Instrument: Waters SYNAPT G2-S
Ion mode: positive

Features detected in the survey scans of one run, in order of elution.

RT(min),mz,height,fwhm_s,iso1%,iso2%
0.38,124.957,5.8e2,28,-,-
0.43,177.920,2.1e2,20,-,-
0.71,171.150,1.3e3,40,-,-
0.85,364.065,2.0e3,13,-,-
0.85,142.949,1.8e3,13,-,-
0.91,173.080,1.5e3,25,-,-
0.91,279.093,1.3e3,20,-,-
0.91,166.085,9.6e2,33,-,-
0.99,135.003,1.7e3,20,-,-
0.99,258.980,1.5e3,15,-,-
0.99,131.930,1.4e3,15,-,-
0.99,132.988,1.3e3,20,-,-
0.99,432.011,1.3e3,15,-,-
0.99,154.968,1.1e3,20,-,-
0.99,220.116,9.0e2,25,-,-
0.99,133.927,7.4e2,25,-,-
0.99,190.993,6.5e2,15,-,-
1.04,136.932,3.2e3,28,-,-
1.04,291.987,3.0e3,16,-,-
1.04,112.956,2.7e3,93,-,-
1.04,110.976,2.5e3,15,-,-
1.04,173.961,2.4e3,25,-,-
1.04,223.938,2.0e3,16,-,-
1.04,173.012,1.9e3,16,-,-
1.04,153.041,1.8e3,20,-,-
1.04,145.967,1.8e3,28,-,-
1.04,233.982,1.7e3,16,-,-
1.04,335.978,1.6e3,16,-,-
1.04,290.135,1.5e3,16,-,-
1.04,193.930,1.5e3,28,-,-
1.04,161.961,1.2e3,12,-,-
1.04,199.961,1.2e3,20,-,-
1.04,226.963,1.1e3,16,-,-
1.04,153.912,1.1e3,56,-,-
1.04,100.991,9.4e2,16,-,-
1.04,174.991,9.2e2,16,-,-
1.04,242.099,8.9e2,20,-,-
1.04,115.956,8.1e2,25,-,-
1.04,666.070,8.1e2,16,-,-
1.04,100.022,7.4e2,20,-,-
1.04,179.948,7.4e2,16,-,-
1.04,201.007,7.2e2,20,-,-
1.04,299.934,7.2e2,28,-,-
1.04,177.035,6.1e2,20,-,-
1.04,189.008,6.0e2,36,-,-
1.04,140.987,5.6e2,20,-,-
1.04,177.957,5.2e2,20,-,-
1.04,113.940,4.6e2,68,-,-
1.04,114.966,4.6e2,48,-,-
1.04,118.065,4.3e2,23,-,-
1.04,298.076,3.8e2,23,-,-
1.04,139.956,3.2e2,43,-,-
1.04,118.921,3.2e2,40,-,-
1.04,197.929,3.1e2,23,-,-
1.04,175.919,2.4e2,48,-,-
1.04,321.918,2.4e2,25,-,-
1.04,390.938,1.8e2,33,-,-
1.10,275.567,3.2e3,15,-,-
1.10,119.050,2.9e3,15,-,-
1.10,393.983,2.7e3,12,-,-
1.10,165.055,2.7e3,15,-,-
1.10,147.044,2.0e3,20,-,-
1.10,538.127,1.7e3,15,-,-
1.10,409.084,1.6e3,15,-,-
1.10,269.567,1.6e3,16,26,-
1.10,361.002,1.5e3,15,34,-
1.10,326.056,1.4e3,15,-,-
1.10,242.562,1.2e3,20,-,-
1.10,161.093,1.0e3,20,-,-
1.10,155.951,9.7e2,28,-,-
1.10,101.977,9.7e2,25,-,-
1.10,242.983,9.5e2,25,-,-
1.10,243.044,8.1e2,25,-,-
1.10,245.945,7.1e2,16,-,-
1.10,329.936,6.7e2,15,-,-
1.10,219.966,6.7e2,25,-,-
1.10,341.934,6.6e2,28,-,-
1.10,323.923,5.7e2,25,-,-
1.10,233.059,5.0e2,33,-,-
1.10,195.931,5.0e2,61,-,-
1.10,186.992,4.5e2,20,-,-
1.10,261.988,4.4e2,28,-,-
1.10,308.584,4.0e2,25,-,-
1.10,185.926,3.7e2,23,-,-
1.10,230.981,3.7e2,25,-,-
1.10,176.980,3.2e2,28,-,-
1.10,287.980,2.4e2,23,-,-
1.18,333.086,3.3e3,13,-,-
1.18,267.058,2.0e3,16,-,-
1.18,179.048,1.3e3,23,-,-
1.18,131.951,1.0e3,40,-,-
1.18,123.056,8.4e2,16,-,-
1.18,239.939,3.7e2,32,-,-
1.18,192.937,3.4e2,40,-,-
1.18,152.903,2.7e2,32,-,-
1.24,251.939,9.6e2,21,-,-
1.24,247.883,5.6e2,28,-,-
1.24,197.903,5.0e2,25,-,-
1.24,183.946,3.1e2,40,-,-
1.24,166.959,2.5e2,56,-,-
1.24,249.871,2.2e2,28,-,-
1.32,267.932,1.6e3,16,-,-
1.32,184.980,1.4e3,16,-,-
1.32,138.971,1.0e3,16,-,-
1.32,176.065,8.8e2,16,-,-
1.32,141.971,6.2e2,20,-,-
1.32,205.934,4.4e2,20,-,-
1.32,159.982,4.0e2,25,-,-
1.32,127.957,3.8e2,28,-,-
1.32,183.923,3.6e2,56,-,-
1.32,224.946,2.8e2,48,-,-
1.32,121.958,2.3e2,28,-,-
1.38,157.966,2.6e3,16,-,-
1.38,161.961,1.4e3,16,-,-
1.38,113.977,1.3e3,16,-,-
1.38,247.050,1.2e3,25,-,-
1.38,124.991,1.2e3,16,-,-
1.38,306.002,1.1e3,32,-,-
1.38,240.978,9.4e2,20,-,-
1.38,173.092,8.5e2,20,-,-
1.38,217.002,6.7e2,33,-,-
1.38,143.951,6.1e2,20,-,-
1.38,231.011,4.1e2,36,-,-
1.38,100.933,3.1e2,16,-,-
1.38,191.918,2.9e2,15,-,-
1.38,168.917,2.4e2,33,-,-
1.38,112.968,2.0e2,20,-,-
1.38,158.973,1.9e2,28,-,-
1.38,198.902,1.4e2,31,-,-
1.45,209.928,1.9e3,44,17,-
1.45,143.002,1.3e3,15,-,-
1.45,253.953,9.4e2,15,-,-
1.45,203.972,9.0e2,16,-,-
1.45,235.942,8.5e2,20,-,-
1.45,127.087,5.9e2,20,-,-
1.45,414.268,5.4e2,53,-,-
1.45,169.906,5.4e2,48,-,-
1.45,155.973,5.1e2,43,-,-
1.45,215.971,4.9e2,48,-,-
1.45,211.942,4.9e2,32,-,-
1.45,218.867,4.8e2,49,-,-
1.45,116.974,3.9e2,36,-,-
1.45,197.926,2.8e2,28,-,-
1.45,243.883,2.7e2,25,-,-
1.45,288.929,2.1e2,31,-,-
1.45,105.963,2.1e2,31,-,-
1.51,137.046,3.2e3,16,-,-
1.51,152.057,2.9e3,16,-,-
1.51,218.139,1.5e3,16,-,-
1.51,179.917,9.2e2,44,-,-
1.51,291.069,8.3e2,12,-,-
1.51,197.961,4.0e2,51,-,-
1.51,168.925,2.4e2,40,-,-
1.51,234.861,1.9e2,20,-,-
1.57,181.933,1.4e3,197,-,-
1.57,159.067,4.3e2,15,-,-
1.57,134.943,4.1e2,28,-,-
1.57,210.928,3.5e2,28,-,-
1.57,185.884,3.3e2,33,-,-
1.57,287.915,3.0e2,44,-,-
1.57,273.891,3.0e2,31,-,-
1.57,242.891,2.7e2,33,-,-
1.57,169.934,1.9e2,36,-,-
1.65,151.923,2.7e3,40,-,-
1.65,309.937,1.1e3,36,-,-
1.65,193.919,6.0e2,36,-,-
1.65,209.942,5.2e2,45,-,-
1.65,247.887,5.1e2,56,-,-
1.65,176.072,3.6e2,16,-,-
1.65,197.911,3.6e2,41,-,-
1.65,255.878,3.3e2,33,-,-
1.65,173.930,2.9e2,33,-,-
1.65,152.923,2.8e2,23,-,-
1.71,227.884,7.5e2,28,-,-
1.71,307.861,3.9e2,35,-,-
1.71,179.990,3.4e2,56,-,-
1.71,133.931,2.8e2,28,-,-
1.71,201.886,2.7e2,41,-,-
1.71,102.955,2.6e2,49,-,-
1.71,128.971,2.2e2,31,-,-
1.71,219.935,1.8e2,20,-,-
1.71,145.106,1.5e2,23,-,-
1.78,194.118,1.4e3,45,-,-
1.78,174.053,8.3e2,32,-,-
1.78,101.940,4.6e2,51,-,-
1.78,196.886,3.0e2,36,-,-
1.78,270.891,2.9e2,25,-,-
1.78,172.861,2.0e2,25,-,-
1.84,173.079,2.9e3,25,-,-
1.84,137.965,2.4e2,32,-,-
1.92,117.058,2.9e3,15,-,-
1.92,115.055,2.5e3,15,-,-
1.92,130.066,2.4e3,15,-,-
1.92,205.097,2.0e3,15,-,-
1.92,227.079,1.9e3,15,-,-
1.92,201.073,1.1e3,25,-,-
1.92,117.070,9.1e2,20,-,-
1.98,174.128,4.4e2,15,-,-
1.98,156.044,4.2e2,28,-,-
2.04,187.095,9.6e2,20,-,-
